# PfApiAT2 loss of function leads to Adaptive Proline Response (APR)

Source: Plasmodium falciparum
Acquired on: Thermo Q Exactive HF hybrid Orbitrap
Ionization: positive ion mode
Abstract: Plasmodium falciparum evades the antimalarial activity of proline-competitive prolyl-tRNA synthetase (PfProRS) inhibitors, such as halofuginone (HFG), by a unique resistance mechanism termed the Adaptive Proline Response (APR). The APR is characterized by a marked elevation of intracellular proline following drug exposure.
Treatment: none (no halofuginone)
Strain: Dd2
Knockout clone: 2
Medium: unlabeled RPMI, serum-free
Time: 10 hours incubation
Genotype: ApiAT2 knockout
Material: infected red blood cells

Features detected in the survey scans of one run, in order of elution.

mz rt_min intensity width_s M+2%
670.182 4.11 4.9e5 1 -
614.180 4.11 3.0e5 1 -
618.181 4.11 2.8e5 1 -
139.050 4.11 2.2e6 8 -
697.209 4.11 2.4e5 2 -
121.040 4.13 1.9e6 6 -
74.096 4.14 1.1e6 1 -
338.341 4.15 5.9e5 2 -
638.571 4.15 2.9e5 2 -
760.583 4.15 2.8e5 2 -
669.179 4.15 1.3e6 2 -
339.288 4.15 3.5e5 2 -
228.195 4.15 2.6e5 5 -
612.555 4.15 2.4e5 2 -
186.214 4.16 9.9e5 4 -
187.218 4.16 4.7e5 5 -
160.022 4.17 2.8e5 33 -
214.180 4.18 3.5e5 13 -
104.107 4.18 2.8e5 1 -
186.213 4.18 1.1e6 13 -
107.070 4.18 3.2e5 11 -
214.100 4.19 2.4e5 16 -
670.182 4.19 5.8e5 3 -
671.177 4.19 4.3e5 3 -
614.180 4.19 2.7e5 3 -
186.214 4.20 1.1e6 3 -
340.046 4.20 5.4e5 34 -
214.079 4.20 2.8e5 24 -
187.218 4.21 4.7e5 3 -
74.096 4.21 1.2e6 2 -
703.184 4.25 7.4e5 4 37
444.056 4.25 4.6e5 15 -
650.181 4.25 2.2e6 4 11
186.213 4.25 1.1e6 7 -
686.157 4.25 2.5e5 5 40
685.148 4.26 2.5e5 5 -
74.096 4.26 1.4e6 2 -
715.062 4.26 2.5e5 3 -
651.144 4.27 5.4e5 6 -
652.151 4.27 5.1e5 5 29
107.070 4.27 2.9e5 5 -
196.126 4.28 4.2e5 12 -
664.462 4.29 3.1e5 12 -
214.081 4.29 2.9e5 13 -
339.288 4.30 2.6e5 4 -
298.096 4.31 2.4e6 10 -
217.104 4.32 5.7e5 12 -
299.100 4.33 3.0e5 10 -
136.062 4.33 2.5e5 10 -
315.095 4.34 4.8e5 10 -
214.100 4.35 2.9e5 8 -
74.096 4.36 1.3e6 7 -
353.047 4.36 2.9e5 14 -
86.095 4.37 2.8e5 6 -
339.118 4.37 4.3e5 3 -
186.213 4.39 1.3e6 13 -
187.218 4.39 6.5e5 10 -
133.086 4.39 2.7e5 12 -
89.060 4.39 2.5e5 8 -
214.080 4.40 3.4e5 28 -
214.099 4.40 2.6e5 6 -
338.340 4.40 3.8e5 1 -
104.107 4.40 3.5e5 3 -
215.089 4.41 2.7e5 37 -
83.576 4.42 3.9e5 24 -
131.162 4.43 9.7e5 15 -
671.176 4.43 2.5e5 5 -
74.096 4.44 1.4e6 1 -
214.100 4.44 3.2e5 6 -
100.076 4.45 3.0e5 19 -
335.334 4.46 2.8e5 7 -
141.000 4.47 1.8e6 91 -
187.218 4.47 8.3e5 5 -
186.213 4.48 1.7e6 5 -
74.096 4.48 1.5e6 5 -
186.238 4.48 2.6e5 6 -
86.095 4.49 4.2e5 5 -
214.081 4.50 3.1e5 3 -
215.088 4.50 2.5e5 2 -
83.576 4.51 5.5e5 5 -
124.087 4.51 2.5e6 12 -
187.218 4.51 8.4e5 2 -
550.628 4.51 3.3e5 12 -
186.213 4.53 1.8e6 6 -
83.576 4.55 6.4e5 3 -
335.334 4.55 3.7e5 4 -
330.086 4.55 2.7e5 9 -
520.508 4.56 2.6e5 2 -
284.314 4.57 2.6e5 8 -
216.095 4.57 2.9e5 3 -
284.347 4.58 3.1e5 5 -
172.060 4.58 2.4e5 6 -
130.050 4.59 7.5e5 7 -
190.071 4.59 5.8e5 6 -
625.517 4.59 4.8e5 4 -
186.201 4.59 3.2e5 5 -
597.486 4.59 2.8e5 4 -
334.354 4.59 2.6e5 2 -
86.096 4.59 4.0e5 3 -
215.088 4.60 3.1e5 12 -
